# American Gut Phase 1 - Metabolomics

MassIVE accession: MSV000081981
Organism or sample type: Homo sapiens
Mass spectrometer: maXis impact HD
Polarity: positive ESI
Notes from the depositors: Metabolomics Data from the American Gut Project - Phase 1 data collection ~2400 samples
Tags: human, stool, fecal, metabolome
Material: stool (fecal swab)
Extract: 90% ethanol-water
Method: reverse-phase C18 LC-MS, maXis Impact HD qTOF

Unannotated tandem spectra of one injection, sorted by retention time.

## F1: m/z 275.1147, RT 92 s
| M/Z | Height |
| :--- | :--- |
| 139.000 | 52.8 |
| 154.939 | 34.0 |
| 227.024 | 47.2 |
| 231.084 | 62.3 |
| 232.925 | 32.1 |
| 237.904 | 41.5 |
| 237.994 | 56.6 |
| 238.116 | 92.5 |
| 259.118 | 100.0 |
| 266.924 | 69.8 |
| 271.040 | 39.6 |

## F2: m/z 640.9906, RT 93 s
| M/Z | Height |
| :--- | :--- |
| 208.966 | 61.0 |
| 214.988 | 56.1 |
| 229.990 | 63.4 |
| 270.930 | 61.0 |
| 332.022 | 53.7 |
| 385.989 | 58.5 |
| 501.992 | 53.7 |
| 552.832 | 58.5 |
| 558.161 | 100.0 |
| 558.684 | 61.0 |
| 561.937 | 58.5 |
| 603.028 | 63.4 |
| 623.054 | 68.3 |
| 637.975 | 58.5 |

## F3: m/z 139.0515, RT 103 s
| M/Z | Height |
| :--- | :--- |
| 113.033 | 7.8 |
| 113.986 | 5.4 |
| 119.003 | 5.4 |
| 121.954 | 9.0 |
| 126.038 | 7.8 |
| 135.049 | 5.7 |
| 139.051 | 100.0 |

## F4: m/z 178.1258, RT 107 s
| M/Z | Height |
| :--- | :--- |
| 91.052 | 44.0 |
| 107.997 | 22.7 |
| 119.049 | 100.0 |
| 120.051 | 46.6 |
| 128.950 | 28.0 |
| 133.989 | 40.0 |
| 135.926 | 62.7 |
| 149.012 | 22.7 |
| 154.941 | 29.3 |
| 159.950 | 25.3 |
| 173.999 | 41.3 |

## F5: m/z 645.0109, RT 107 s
| M/Z | Height |
| :--- | :--- |
| 285.940 | 41.1 |
| 329.059 | 42.5 |
| 337.998 | 49.3 |
| 353.853 | 42.5 |
| 353.893 | 37.0 |
| 460.137 | 37.0 |
| 467.561 | 37.0 |
| 474.107 | 37.0 |
| 504.083 | 35.6 |
| 518.813 | 38.4 |
| 558.240 | 50.7 |
| 617.985 | 57.5 |
| 641.498 | 84.9 |
| 645.010 | 100.0 |

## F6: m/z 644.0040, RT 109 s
| M/Z | Height |
| :--- | :--- |
| 333.264 | 6.7 |
| 355.952 | 4.0 |
| 364.952 | 4.1 |
| 370.888 | 4.8 |
| 393.866 | 3.8 |
| 446.867 | 4.3 |
| 486.893 | 4.3 |
| 501.986 | 4.1 |
| 540.012 | 7.6 |
| 602.029 | 18.1 |
| 603.017 | 7.4 |
| 640.962 | 6.0 |
| 641.512 | 5.7 |
| 644.009 | 100.0 |

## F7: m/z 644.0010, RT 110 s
| M/Z | Height |
| :--- | :--- |
| 319.201 | 36.7 |
| 322.948 | 33.3 |
| 349.902 | 38.9 |
| 456.895 | 45.6 |
| 514.445 | 41.1 |
| 546.881 | 28.9 |
| 562.019 | 35.6 |
| 582.011 | 35.6 |
| 602.019 | 92.2 |
| 602.102 | 32.2 |
| 622.026 | 34.5 |
| 641.006 | 100.0 |
| 641.501 | 66.7 |
| 642.020 | 34.5 |

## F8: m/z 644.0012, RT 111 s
| M/Z | Height |
| :--- | :--- |
| 120.990 | 32.9 |
| 284.938 | 26.3 |
| 289.940 | 29.0 |
| 290.926 | 26.3 |
| 292.829 | 40.8 |
| 415.976 | 31.6 |
| 425.018 | 27.6 |
| 432.074 | 42.1 |
| 479.993 | 31.6 |
| 534.101 | 35.5 |
| 602.029 | 79.0 |
| 615.433 | 27.6 |
| 640.999 | 100.0 |
| 641.501 | 54.0 |

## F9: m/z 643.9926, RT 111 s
| M/Z | Height |
| :--- | :--- |
| 140.068 | 25.9 |
| 214.994 | 31.0 |
| 233.909 | 27.6 |
| 255.945 | 28.5 |
| 311.995 | 25.9 |
| 330.652 | 42.2 |
| 422.921 | 31.0 |
| 485.589 | 35.3 |
| 507.010 | 23.3 |
| 512.048 | 23.3 |
| 583.948 | 30.2 |
| 602.019 | 85.3 |
| 605.610 | 26.7 |
| 641.009 | 100.0 |

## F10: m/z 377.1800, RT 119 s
| M/Z | Height |
| :--- | :--- |
| 131.000 | 9.0 |
| 167.023 | 7.0 |
| 232.115 | 8.7 |
| 257.175 | 8.7 |
| 292.916 | 5.6 |
| 329.955 | 5.9 |
| 335.187 | 9.0 |
| 375.167 | 5.1 |
| 377.176 | 100.0 |

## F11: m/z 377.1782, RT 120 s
| M/Z | Height |
| :--- | :--- |
| 167.024 | 7.0 |
| 175.072 | 6.5 |
| 179.034 | 6.8 |
| 192.915 | 7.0 |
| 207.054 | 6.8 |
| 249.082 | 7.3 |
| 311.804 | 7.0 |
| 321.145 | 8.3 |
| 347.341 | 10.7 |
| 347.851 | 7.8 |
| 352.840 | 7.3 |
| 353.187 | 7.6 |
| 375.171 | 14.6 |
| 377.179 | 100.0 |

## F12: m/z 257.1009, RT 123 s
| M/Z | Height |
| :--- | :--- |
| 117.957 | 7.5 |
| 122.058 | 8.2 |
| 124.039 | 8.9 |
| 136.951 | 7.9 |
| 166.967 | 7.2 |
| 180.936 | 8.6 |
| 196.090 | 16.8 |
| 203.024 | 6.2 |
| 205.963 | 9.6 |
| 235.053 | 7.9 |
| 240.086 | 6.2 |
| 245.041 | 11.3 |
| 257.100 | 100.0 |

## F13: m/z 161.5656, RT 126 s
| M/Z | Height |
| :--- | :--- |
| 86.994 | 11.1 |
| 100.991 | 20.3 |
| 104.032 | 13.8 |
| 108.028 | 11.1 |
| 116.978 | 13.8 |
| 117.041 | 12.9 |
| 117.978 | 12.0 |
| 120.898 | 18.4 |
| 126.043 | 100.0 |
| 137.010 | 14.3 |
| 139.049 | 64.5 |
| 139.981 | 14.3 |
| 145.015 | 47.9 |
| 148.057 | 50.7 |

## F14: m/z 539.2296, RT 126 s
| M/Z | Height |
| :--- | :--- |
| 138.981 | 11.4 |
| 165.059 | 11.1 |
| 216.965 | 9.7 |
| 254.905 | 10.0 |
| 301.124 | 11.1 |
| 319.120 | 10.0 |
| 371.043 | 10.7 |
| 373.175 | 10.7 |
| 421.175 | 12.8 |
| 425.117 | 11.4 |
| 446.159 | 9.7 |
| 478.978 | 9.7 |
| 537.257 | 11.1 |
| 539.228 | 100.0 |

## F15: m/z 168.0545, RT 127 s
| M/Z | Height |
| :--- | :--- |
| 84.960 | 9.4 |
| 113.037 | 19.3 |
| 118.996 | 5.2 |
| 126.045 | 20.9 |
| 139.052 | 52.2 |
| 142.038 | 6.6 |
| 143.994 | 11.5 |
| 145.016 | 5.6 |
| 146.042 | 14.1 |
| 147.034 | 7.5 |
| 148.057 | 12.7 |
| 155.048 | 15.8 |
| 160.987 | 5.9 |
| 168.055 | 100.0 |

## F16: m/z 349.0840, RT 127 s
| M/Z | Height |
| :--- | :--- |
| 160.999 | 6.0 |
| 175.026 | 10.1 |
| 177.045 | 17.9 |
| 178.047 | 5.4 |
| 192.991 | 6.0 |
| 207.045 | 6.6 |
| 210.994 | 6.4 |
| 219.055 | 9.9 |
| 221.075 | 24.3 |
| 285.184 | 6.4 |
| 291.071 | 15.3 |
| 300.920 | 6.0 |
| 339.006 | 6.2 |
| 349.086 | 100.0 |

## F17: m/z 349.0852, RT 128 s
| M/Z | Height |
| :--- | :--- |
| 129.973 | 3.4 |
| 145.021 | 5.5 |
| 159.035 | 9.8 |
| 161.016 | 3.3 |
| 177.044 | 4.3 |
| 203.062 | 5.7 |
| 207.058 | 4.1 |
| 221.066 | 16.5 |
| 248.084 | 3.8 |
| 251.079 | 3.8 |
| 263.051 | 4.5 |
| 265.086 | 3.5 |
| 293.069 | 8.2 |
| 349.086 | 100.0 |

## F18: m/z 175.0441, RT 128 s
| M/Z | Height |
| :--- | :--- |
| 92.025 | 2.5 |
| 115.008 | 1.9 |
| 120.026 | 2.4 |
| 122.027 | 2.8 |
| 123.041 | 2.9 |
| 126.041 | 6.1 |
| 133.033 | 10.9 |
| 142.040 | 9.0 |
| 145.020 | 1.9 |
| 146.041 | 17.4 |
| 150.002 | 2.1 |
| 155.047 | 27.3 |
| 163.027 | 1.9 |
| 175.044 | 100.0 |

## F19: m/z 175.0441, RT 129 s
| M/Z | Height |
| :--- | :--- |
| 99.044 | 1.5 |
| 117.037 | 1.9 |
| 126.046 | 8.9 |
| 133.017 | 2.0 |
| 133.036 | 7.1 |
| 141.050 | 1.8 |
| 142.037 | 4.0 |
| 146.041 | 26.0 |
| 146.174 | 2.7 |
| 154.051 | 1.9 |
| 155.046 | 27.4 |
| 156.050 | 2.0 |
| 159.035 | 1.7 |
| 175.044 | 100.0 |

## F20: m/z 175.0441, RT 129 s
| M/Z | Height |
| :--- | :--- |
| 100.030 | 2.9 |
| 111.023 | 2.6 |
| 116.023 | 3.7 |
| 126.044 | 10.2 |
| 129.032 | 4.4 |
| 132.045 | 2.3 |
| 133.033 | 17.1 |
| 135.051 | 2.7 |
| 142.037 | 4.0 |
| 146.041 | 21.4 |
| 151.027 | 3.8 |
| 151.938 | 3.8 |
| 155.046 | 30.7 |
| 175.045 | 100.0 |

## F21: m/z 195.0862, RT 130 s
| M/Z | Height |
| :--- | :--- |
| 89.062 | 4.8 |
| 102.064 | 5.5 |
| 131.950 | 3.7 |
| 135.043 | 4.2 |
| 137.059 | 4.2 |
| 138.066 | 36.4 |
| 139.061 | 5.3 |
| 140.124 | 5.7 |
| 170.960 | 3.7 |
| 170.973 | 5.1 |
| 172.981 | 6.6 |
| 177.021 | 6.8 |
| 195.089 | 100.0 |

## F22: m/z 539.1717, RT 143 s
| M/Z | Height |
| :--- | :--- |
| 140.070 | 3.1 |
| 174.971 | 4.3 |
| 239.088 | 4.2 |
| 245.126 | 2.8 |
| 253.956 | 2.8 |
| 298.686 | 3.1 |
| 355.930 | 2.8 |
| 371.165 | 5.5 |
| 419.225 | 17.4 |
| 419.264 | 2.8 |
| 437.179 | 3.2 |
| 537.146 | 3.7 |
| 537.193 | 3.3 |
| 539.176 | 100.0 |

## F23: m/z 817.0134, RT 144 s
| M/Z | Height |
| :--- | :--- |
| 221.017 | 10.2 |
| 223.018 | 6.9 |
| 226.993 | 6.1 |
| 238.983 | 14.4 |
| 240.982 | 4.4 |
| 417.002 | 12.1 |
| 417.997 | 13.3 |
| 418.497 | 6.1 |
| 419.004 | 100.0 |
| 420.006 | 18.5 |
| 421.001 | 83.9 |
| 422.005 | 16.0 |
| 423.003 | 29.3 |
| 616.004 | 4.2 |

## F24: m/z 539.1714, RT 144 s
| M/Z | Height |
| :--- | :--- |
| 99.043 | 2.6 |
| 140.065 | 5.7 |
| 163.028 | 2.5 |
| 168.936 | 2.8 |
| 278.172 | 3.0 |
| 284.958 | 3.0 |
| 295.154 | 2.8 |
| 419.226 | 13.0 |
| 420.227 | 4.9 |
| 429.921 | 2.9 |
| 439.232 | 2.6 |
| 451.933 | 2.9 |
| 523.259 | 2.6 |
| 539.173 | 100.0 |

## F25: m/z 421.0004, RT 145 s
| M/Z | Height |
| :--- | :--- |
| 127.040 | 4.6 |
| 141.019 | 4.4 |
| 149.008 | 3.8 |
| 163.019 | 6.8 |
| 186.110 | 3.8 |
| 219.020 | 7.3 |
| 221.013 | 4.9 |
| 223.021 | 6.6 |
| 238.983 | 7.6 |
| 240.990 | 7.4 |
| 281.170 | 5.5 |
| 328.989 | 4.2 |
| 419.003 | 84.6 |
| 421.000 | 100.0 |

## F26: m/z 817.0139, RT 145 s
| M/Z | Height |
| :--- | :--- |
| 221.019 | 11.3 |
| 238.987 | 8.0 |
| 415.997 | 5.6 |
| 417.491 | 4.6 |
| 418.001 | 8.2 |
| 419.003 | 100.0 |
| 420.008 | 9.0 |
| 421.000 | 71.7 |
| 422.005 | 7.2 |
| 422.996 | 14.7 |

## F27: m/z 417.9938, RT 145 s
| M/Z | Height |
| :--- | :--- |
| 102.993 | 47.2 |
| 109.030 | 40.0 |
| 117.009 | 40.8 |
| 163.019 | 47.2 |
| 165.013 | 56.0 |
| 177.006 | 39.2 |
| 198.995 | 46.4 |
| 200.987 | 76.0 |
| 220.014 | 57.6 |
| 221.016 | 100.0 |
| 237.027 | 44.0 |
| 238.983 | 42.4 |
| 254.998 | 54.4 |
| 309.004 | 58.4 |

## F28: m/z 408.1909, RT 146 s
| M/Z | Height |
| :--- | :--- |
| 167.056 | 4.5 |
| 188.067 | 4.5 |
| 195.076 | 4.2 |
| 203.038 | 4.8 |
| 212.079 | 4.9 |
| 278.112 | 3.8 |
| 284.035 | 4.4 |
| 319.132 | 4.2 |
| 360.990 | 6.7 |
| 363.162 | 17.8 |
| 364.164 | 5.8 |
| 386.973 | 4.0 |
| 403.999 | 4.0 |
| 408.193 | 100.0 |

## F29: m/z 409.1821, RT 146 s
| M/Z | Height |
| :--- | :--- |
| 407.188 | 84.9 |
| 409.184 | 100.0 |

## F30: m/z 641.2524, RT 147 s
| M/Z | Height |
| :--- | :--- |
| 89.060 | 16.1 |
| 133.086 | 20.5 |
| 156.012 | 10.8 |
| 177.111 | 10.4 |
| 271.031 | 15.6 |
| 371.227 | 100.0 |
| 372.232 | 18.4 |
